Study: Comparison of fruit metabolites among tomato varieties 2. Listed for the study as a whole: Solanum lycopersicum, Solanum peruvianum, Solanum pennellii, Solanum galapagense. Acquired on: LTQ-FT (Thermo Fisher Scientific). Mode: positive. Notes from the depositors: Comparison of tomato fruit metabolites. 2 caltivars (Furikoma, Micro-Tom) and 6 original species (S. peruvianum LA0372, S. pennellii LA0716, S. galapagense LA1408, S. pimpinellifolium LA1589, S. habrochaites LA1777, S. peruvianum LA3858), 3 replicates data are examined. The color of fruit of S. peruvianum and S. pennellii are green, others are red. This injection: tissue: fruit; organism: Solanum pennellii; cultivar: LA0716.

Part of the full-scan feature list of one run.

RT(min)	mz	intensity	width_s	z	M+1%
50.34	773.454	2.6e4	9	-	-
50.34	1008.646	1.8e4	17	-	-
50.34	499.320	1.3e4	25	-	-
50.38	1036.691	1.2e5	25	1	52
50.38	520.351	1.2e5	11	1	19
50.38	1022.634	7.6e4	21	1	52
50.38	1027.584	2.0e4	13	1	75
50.38	340.665	1.1e4	13	-	-
50.41	1043.604	1.8e5	17	1	49
50.41	1005.608	1.3e5	15	1	45
50.41	485.305	6.1e4	17	1	27
50.41	1005.579	3.9e4	13	-	-
50.41	1022.700	3.5e4	19	1	52
50.41	878.362	3.2e4	19	-	-
50.41	542.811	2.7e4	11	2	52
50.41	1005.691	2.5e4	13	-	-
50.41	1022.602	2.3e4	11	-	-
50.41	485.298	1.7e4	9	-	-
50.41	249.206	1.6e4	89	-	-
50.41	708.389	1.5e4	25	-	-
50.41	333.181	1.1e4	11	-	-
50.45	1027.634	1.7e5	15	1	59
50.45	415.271	1.3e5	19	1	23
50.45	1111.614	1.2e5	19	1	61
50.45	332.679	5.7e4	21	-	-
50.45	773.463	5.1e4	11	2	81
50.45	1033.617	3.2e4	9	-	-
50.45	969.628	3.1e4	11	-	-
50.45	880.358	2.7e4	17	-	-
50.45	541.283	2.5e4	38	-	-
50.45	1027.607	2.5e4	9	-	-
50.45	737.505	2.4e4	17	-	-
50.45	1111.557	1.8e4	21	-	-
50.45	377.038	1.6e4	55	-	-
50.45	782.444	1.3e4	11	-	-
50.45	573.380	1.1e4	15	-	-
50.49	1061.585	2.0e4	23	2	98
50.49	525.307	1.8e4	15	-	-
50.49	415.265	1.4e4	23	-	-
50.52	610.291	1.3e5	13	-	-
50.52	308.002	2.9e4	27	-	-
50.56	1244.864	2.2e4	19	1	79
50.59	1057.614	2.3e4	6	-	-
50.59	1041.641	2.0e4	8	-	-
50.59	266.233	1.7e4	8	-	-
50.63	517.340	2.2e4	12	-	-
50.63	567.316	1.6e4	10	-	-
50.63	387.239	1.6e4	16	-	-
50.63	1078.692	1.5e4	10	-	-
50.63	438.381	1.3e4	8	-	-
50.66	457.282	7.3e4	16	1	28
50.66	562.361	7.0e4	14	1	30
50.66	1125.619	6.0e4	25	1	63
50.66	339.686	3.0e4	17	-	-
50.66	381.037	2.7e4	26	-	-
50.66	583.290	2.3e4	12	-	-
50.66	457.274	1.3e4	16	-	-
50.69	379.039	9.0e4	30	-	-
50.72	236.184	1.0e5	20	-	-
50.72	1153.613	2.4e4	10	1	54
50.72	394.354	1.1e4	8	-	-
50.75	377.042	9.2e4	67	-	-
50.75	309.999	2.8e4	94	-	-
50.75	470.358	1.2e4	39	-	-
50.79	266.233	1.5e4	17	-	-
50.79	1120.734	1.1e4	16	-	-
50.82	1064.714	2.6e4	14	1	60
50.82	1068.585	2.2e4	14	-	-
50.82	811.922	1.8e4	34	-	-
50.82	713.059	1.6e4	14	-	-
50.85	1050.700	1.3e5	14	1	56
50.85	1071.627	4.7e4	14	1	63
50.85	534.366	3.4e4	25	1	39
50.85	1055.655	2.2e4	17	1	78
50.85	894.370	1.8e4	14	-	-
50.85	892.372	1.7e4	23	-	-
50.85	1258.879	1.2e4	21	-	-
50.85	751.513	1.1e4	16	-	-
50.92	811.422	4.8e4	55	-	-
50.95	236.184	9.7e4	10	-	-
51.01	527.323	1.3e4	9	-	-
51.04	742.543	1.3e5	89	1	43
51.04	609.270	8.1e4	45	-	-
51.04	583.289	2.3e4	13	-	-
51.04	1078.693	1.5e4	19	-	-
51.08	562.360	7.3e4	13	1	31
51.08	540.948	5.5e4	45	-	-
51.08	1153.610	2.8e4	13	1	67
51.08	576.376	1.7e4	13	-	-
51.08	387.238	1.3e4	13	-	-
51.08	562.349	1.3e4	11	-	-
51.11	352.322	2.1e4	11	-	-
51.14	810.921	1.1e5	51	-	-
51.14	457.281	5.5e4	19	1	33
51.14	610.274	3.3e4	36	-	-
51.14	742.525	1.7e4	53	1	55
51.14	810.399	1.6e4	34	2	78
51.14	1123.643	1.6e4	34	-	-
51.17	236.184	9.7e4	21	-	-
51.17	540.614	6.9e4	51	-	-
51.17	380.029	3.4e4	64	-	-
51.17	382.030	1.9e4	96	-	-
51.17	540.604	1.4e4	43	-	-
51.20	235.179	7.8e4	35	-	-
51.20	500.331	2.3e4	10	-	-
51.20	744.545	1.2e4	38	-	-
51.20	1120.736	1.2e4	20	-	-
51.30	266.233	1.8e4	47	-	-
51.34	309.999	2.7e4	39	-	-
51.34	308.001	2.5e4	41	-	-
51.37	378.040	4.9e4	30	-	-
51.37	1118.735	3.6e4	287	-	-
51.37	1071.592	2.1e4	31	-	-
51.37	534.356	1.8e4	17	-	-
51.41	340.188	1.6e4	17	-	-
51.44	1050.629	1.7e4	19	-	-
51.44	564.814	1.6e4	15	-	-
51.44	331.698	1.3e4	19	-	-
51.44	587.393	1.3e4	15	-	-
51.48	534.367	9.0e4	21	1	30
51.48	751.514	6.0e4	17	1	41
51.48	499.320	4.5e4	19	-	-
51.48	1033.681	3.8e4	23	1	53
51.48	1078.732	2.8e4	17	1	54
51.48	555.295	2.5e4	28	-	-
51.48	997.655	2.4e4	13	-	-
51.48	794.482	2.4e4	19	2	150
51.48	299.150	1.4e4	21	-	-
51.48	1125.576	1.4e4	38	-	-
51.51	1071.632	1.7e5	21	1	63
51.51	1125.621	1.3e5	28	1	67
51.51	1055.661	1.1e5	19	1	37
51.51	1064.719	9.6e4	17	1	67
51.51	1050.662	9.6e4	13	1	47
51.51	415.271	8.6e4	15	1	23
51.51	892.376	5.5e4	19	1	39
51.51	1033.672	3.7e4	15	1	55
51.51	660.428	2.9e4	23	-	-
51.51	1069.089	2.9e4	42	2	74
51.51	1258.886	2.6e4	24	1	79
51.51	601.409	2.6e4	19	-	-
51.51	1052.645	2.3e4	13	2	111
51.51	712.728	2.1e4	26	3	114
51.51	896.369	1.6e4	19	-	-
51.51	885.174	1.1e4	11	-	-
51.55	339.687	4.1e4	38	2	38
51.55	609.260	1.2e4	15	-	-
51.55	586.327	1.1e4	15	-	-
51.69	1103.708	1.2e4	38	-	-
51.73	562.362	3.9e4	14	-	-
51.73	308.001	3.1e4	34	-	-
51.73	779.513	1.5e4	10	-	-
51.73	249.207	1.2e4	34	-	-
51.73	920.368	1.0e4	12	-	-
51.86	379.034	1.3e4	14	-	-
51.86	810.399	1.1e4	22	-	-
51.92	378.040	4.5e4	6	-	-
51.92	730.543	2.5e4	103	1	58
51.92	1153.615	2.1e4	18	1	69
51.92	777.556	2.0e4	24	-	-
51.95	939.610	1.1e4	26	-	-
51.95	1083.652	1.1e4	20	-	-
51.99	527.324	3.4e4	14	-	-
51.99	956.637	2.7e4	26	1	53
52.02	377.042	1.1e5	204	-	-
52.02	379.039	1.0e5	197	-	-
52.02	376.043	5.2e4	157	-	-
52.02	609.293	4.4e4	38	-	-
52.02	469.356	3.6e4	58	-	-
52.02	381.037	3.3e4	60	-	-
52.02	309.998	3.1e4	39	-	-
52.02	615.501	2.7e4	26	-	-
52.02	379.035	1.6e4	116	-	-
52.02	469.348	1.0e4	36	-	-
52.05	1141.667	2.5e4	140	-	-
52.09	607.267	1.8e4	28	-	-
52.12	651.578	1.6e4	10	-	-
52.16	1167.629	1.8e4	8	-	-
52.16	577.381	1.6e4	18	-	-
52.19	308.001	3.1e4	25	-	-
52.19	382.030	2.2e4	47	-	-
52.19	780.559	2.2e4	69	-	-
52.19	581.333	1.4e4	12	-	-
52.19	380.038	1.3e4	51	-	-
52.22	1139.661	8.0e4	207	-	-
52.22	779.511	1.2e4	8	-	-
52.26	1099.624	1.9e4	13	-	-
52.29	1078.695	6.3e4	15	1	75
52.29	1092.713	2.9e4	19	1	47
52.29	1083.650	2.5e4	15	-	-
52.29	266.233	1.2e4	49	-	-
52.33	415.270	5.6e4	15	-	-
52.33	892.375	3.4e4	17	1	40
52.33	1068.586	2.8e4	35	2	100
52.33	1125.577	1.3e4	29	-	-
52.33	1071.594	1.3e4	17	-	-
52.33	499.340	1.2e4	11	-	-
52.37	1071.631	1.4e5	15	1	59
52.37	534.367	9.4e4	31	1	32
52.37	1050.662	9.0e4	13	1	56
52.37	1064.718	7.9e4	15	1	59
52.37	499.320	5.7e4	11	1	28
52.37	1033.636	5.5e4	9	1	56
52.37	894.372	3.9e4	13	1	60
52.37	555.295	3.2e4	32	-	-
52.37	751.514	2.7e4	13	-	-
52.37	701.454	1.7e4	13	2	120
52.37	534.356	1.4e4	37	-	-
52.37	539.321	1.4e4	35	-	-
52.40	1125.620	1.5e5	33	1	57
52.40	794.480	2.8e4	15	2	67
52.40	499.335	2.8e4	13	-	-
52.40	616.445	1.6e4	11	-	-
52.40	601.409	1.4e4	19	-	-
52.40	415.265	1.1e4	11	-	-
52.44	249.207	1.3e4	32	-	-
52.47	601.429	2.4e4	20	-	-
52.47	781.561	1.5e4	63	-	-
52.47	581.333	1.3e4	32	-	-
52.51	471.297	2.4e4	23	-	-
52.51	470.358	1.1e4	152	-	-
52.54	576.376	4.9e4	34	1	34
52.58	742.546	2.8e4	21	-	-
52.58	600.422	2.7e4	17	-	-
52.66	539.617	1.2e4	29	-	-
52.69	617.423	2.5e4	22	-	-
52.75	599.413	4.8e4	29	1	31
52.75	378.040	4.7e4	112	-	-
52.75	381.037	2.2e4	24	-	-
52.75	572.419	1.7e4	16	-	-
52.75	783.576	1.5e4	77	-	-
52.78	618.425	1.2e4	20	-	-
52.81	962.612	1.1e4	9	-	-
52.84	1167.630	3.0e4	20	1	58
52.84	309.998	2.6e4	18	-	-
52.84	590.393	1.9e4	38	-	-
52.87	597.306	2.1e4	30	-	-
52.90	380.035	1.4e5	7	1	18
52.90	600.421	2.6e4	14	1	34
52.93	811.923	2.0e4	55	-	-
52.99	1125.691	3.8e4	192	1	31
53.05	236.184	9.6e4	45	-	-
53.05	1078.730	3.4e4	11	1	49
53.05	548.382	2.3e4	18	-	-
53.05	1099.659	1.8e4	7	1	52
53.05	513.344	1.8e4	11	-	-
53.05	297.291	1.6e4	14	-	-
53.05	908.385	1.4e4	13	-	-
53.05	1092.744	1.3e4	14	-	-
53.05	1075.592	1.3e4	11	2	86
53.08	1083.687	1.3e4	18	1	75
53.14	1123.686	1.7e5	204	1	65
53.14	1140.664	5.3e4	215	-	-
53.20	469.348	1.1e4	7	-	-
53.26	539.618	1.2e4	13	-	-
53.39	308.001	2.2e4	11	-	-
53.42	714.554	1.7e4	24	-	-
53.51	382.030	1.8e4	52	-	-
53.61	513.344	1.6e4	23	-	-
53.61	1078.731	1.2e4	8	-	-
53.64	780.573	2.3e4	41	-	-
53.67	308.001	2.6e4	24	-	-
53.70	1387.853	1.8e4	43	1	110
53.70	801.553	1.8e4	53	-	-
53.70	548.381	1.1e4	23	-	-
53.73	236.184	9.0e4	36	-	-
53.73	779.571	5.4e4	36	-	-
53.77	796.598	1.3e5	47	1	51
53.77	817.526	1.7e4	53	1	65
53.77	810.613	1.5e4	42	-	-
53.77	934.382	1.2e4	36	-	-
53.77	409.763	1.2e4	36	-	-
53.80	617.516	6.9e4	41	1	43
53.80	617.503	1.3e4	28	1	51
53.86	381.036	2.5e4	56	-	-
53.89	1200.201	1.3e4	43	-	-
53.92	409.262	2.0e4	30	-	-
54.05	235.183	5.1e4	8	-	-
54.08	308.001	2.5e4	24	-	-
54.11	382.030	1.6e4	21	-	-
54.11	632.475	1.2e4	15	-	-
54.17	1139.618	1.1e4	30	-	-
54.20	309.998	2.5e4	32	-	-
54.20	1124.647	1.9e4	83	-	-
54.20	382.030	1.5e4	26	-	-
54.23	378.039	3.7e4	17	-	-
54.23	780.558	1.7e4	57	-	-
54.36	236.184	9.0e4	32	-	-
54.36	1123.643	3.1e4	101	-	-
54.36	308.000	1.9e4	6	-	-
54.42	308.001	2.2e4	19	-	-
54.48	235.179	7.4e4	13	-	-
54.55	397.267	2.4e4	10	-	-
54.64	1167.198	1.3e4	31	1	73
54.68	1322.841	1.6e4	31	1	83
54.68	1090.806	1.4e4	21	-	-
54.71	733.529	1.9e4	27	2	88
54.74	236.184	6.9e4	10	-	-
54.74	1132.747	2.0e4	31	1	69
54.77	397.267	2.8e4	23	2	56
54.77	1119.734	2.4e4	106	-	-
54.77	308.001	2.3e4	18	-	-
54.77	715.571	2.0e4	31	-	-
54.81	1428.105	3.5e4	29	1	105
54.84	801.625	1.1e4	25	-	-
54.87	714.579	1.7e4	31	1	47
54.87	1167.697	1.6e4	33	-	-
54.94	590.393	1.1e4	14	-	-
55.03	376.035	1.7e5	12	1	16
55.03	553.602	5.6e4	8	-	-
55.03	376.046	2.8e4	10	-	-
55.03	382.031	2.4e4	10	-	-
55.06	377.043	1.8e5	8	1	7
55.06	311.995	4.1e4	7	-	-
55.06	540.604	3.8e4	15	3	94
55.06	415.450	3.3e4	10	-	-
55.11	380.035	1.5e5	8	-	-
55.11	553.267	4.9e4	8	-	-
55.16	810.937	3.2e4	16	-	-
55.16	541.274	1.6e4	14	-	-
55.16	1080.227	1.2e4	6	-	-
55.19	311.002	6.8e4	28	-	-
55.19	265.954	2.6e4	6	-	-
55.19	1114.561	1.9e4	19	2	149
55.19	553.587	1.2e4	16	-	-
55.21	313.993	1.6e4	22	-	-
55.34	267.951	5.0e4	22	-	-
55.37	269.948	1.7e4	22	-	-
55.47	376.042	5.7e4	11	-	-
55.52	1115.063	1.8e4	23	-	-
55.60	610.274	1.1e5	11	1	17
55.60	265.954	1.0e5	9	1	10
55.60	1101.705	9.4e4	60	1	82
55.60	553.264	6.5e4	9	3	91
55.60	570.327	4.6e4	9	2	61
55.60	1217.566	2.9e4	53	1	89
55.60	1361.770	1.8e4	6	-	-
55.60	1115.566	1.7e4	22	-	-
55.60	540.605	1.7e4	6	3	82
55.60	534.939	1.6e4	11	3	66
55.60	810.845	1.6e4	6	-	-
55.60	1119.736	1.5e4	9	-	-
55.60	818.395	1.1e4	25	2	81
55.62	540.614	1.0e5	8	-	-
55.62	265.954	1.0e5	28	1	10
55.62	818.418	8.1e4	26	2	57
55.62	810.937	4.3e4	8	-	-
55.62	829.394	3.2e4	29	2	99
55.62	541.283	2.7e4	8	-	-
55.62	811.905	2.4e4	20	-	-
55.62	834.415	2.1e4	8	2	91
55.62	1101.663	1.6e4	19	1	65
55.62	625.279	1.3e4	42	-	-
55.68	311.996	1.2e5	6	1	21
55.73	376.039	5.8e4	29	-	-
55.73	811.401	4.0e4	37	-	-
55.73	236.185	4.0e4	6	-	-
55.73	269.948	2.2e4	12	-	-
55.75	309.006	5.3e4	11	-	-
55.75	812.427	3.8e4	20	-	-
55.78	311.997	1.1e5	6	-	-
55.91	810.382	5.1e4	19	-	-
55.91	312.999	1.9e4	20	-	-
55.91	269.949	1.7e4	42	-	-
55.93	553.603	2.5e4	14	-	-
56.01	265.954	5.2e4	17	-	-
56.01	810.882	3.2e4	9	-	-
56.04	311.992	1.8e4	9	-	-
56.04	611.278	1.1e4	37	-	-
56.09	235.182	1.7e5	6	-	-
56.17	570.332	1.8e4	9	-	-
56.19	311.997	1.2e5	12	1	11
56.19	267.952	5.3e4	19	-	-
56.22	1101.696	8.8e4	8	-	-
56.22	810.379	4.8e4	9	2	69
56.22	1218.561	2.1e4	12	-	-
56.24	265.954	6.7e4	6	-	-
56.27	236.184	3.7e4	12	-	-
56.32	834.419	1.5e4	34	-	-
56.35	810.397	7.9e4	33	1	48
56.35	267.952	7.2e4	8	-	-
56.35	265.955	7.0e4	8	-	-
56.35	311.002	6.8e4	30	-	-
56.35	376.040	6.6e4	36	-	-
56.35	553.266	4.4e4	33	3	82
56.35	1102.715	4.3e4	39	-	-
56.35	1115.071	1.6e4	34	-	-
56.43	1101.712	6.6e4	39	-	-
56.43	810.439	3.0e4	27	-	-
56.45	309.005	6.8e4	26	-	-
56.45	539.623	1.2e4	20	-	-
56.45	1125.695	1.1e4	9	-	-
56.53	309.005	6.6e4	8	-	-
56.53	834.413	1.5e4	30	-	-
56.53	1218.582	1.5e4	39	1	40
56.53	541.284	1.2e4	72	-	-
56.53	611.278	1.1e4	19	-	-
56.53	1118.742	1.1e4	36	-	-
56.58	570.331	1.9e4	14	-	-
56.61	235.183	2.3e4	6	-	-
56.69	311.997	1.3e5	11	-	-
56.77	313.992	1.8e4	11	-	-
56.79	1217.557	3.2e4	12	-	-
56.82	311.002	6.1e4	20	-	-
56.82	236.184	4.0e4	14	-	-
56.82	1217.575	2.6e4	45	-	-
56.82	415.450	1.5e4	20	-	-
56.82	1147.105	1.4e4	8	-	-
56.82	359.747	1.1e4	13	-	-
56.89	269.948	2.1e4	23	-	-
